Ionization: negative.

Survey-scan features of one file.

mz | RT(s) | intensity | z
125.924 | 414 | 7.9e0 | -
130.891 | 415 | 5.0e0 | -
112.989 | 415 | 8.1e0 | -
100.933 | 416 | 1.6e1 | -
146.938 | 416 | 1.3e1 | -
162.979 | 417 | 1.4e1 | -
125.874 | 418 | 2.1e1 | -
189.858 | 418 | 6.1e0 | -
164.896 | 418 | 3.0e0 | -
183.017 | 419 | 1.3e1 | -
601.308 | 419 | 3.5e0 | -
151.926 | 419 | 3.0e0 | -
165.907 | 420 | 5.3e0 | -
178.983 | 420 | 9.1e0 | -
206.977 | 421 | 1.8e1 | -
114.934 | 421 | 1.0e1 | -
101.933 | 421 | 6.2e0 | -
205.832 | 421 | 4.3e0 | -
127.870 | 422 | 1.5e1 | -
134.900 | 422 | 8.1e0 | -
505.325 | 422 | 4.1e0 | -
358.029 | 422 | 4.1e0 | -
146.941 | 423 | 1.7e1 | -
102.947 | 423 | 2.9e1 | -
171.934 | 423 | 4.1e0 | -
115.920 | 424 | 3.2e1 | -
117.931 | 424 | 1.3e1 | -
183.013 | 425 | 1.9e1 | -
853.372 | 425 | 5.1e0 | -
119.904 | 425 | 3.0e0 | -
270.870 | 425 | 3.0e0 | -
172.869 | 426 | 1.1e1 | -
272.787 | 426 | 4.1e0 | -
128.940 | 426 | 2.0e0 | -
125.930 | 426 | 9.3e0 | -
604.338 | 426 | 4.1e0 | -
134.894 | 427 | 1.1e1 | -
587.340 | 427 | 3.0e0 | -
146.879 | 427 | 2.1e0 | -
197.819 | 427 | 2.0e0 | -
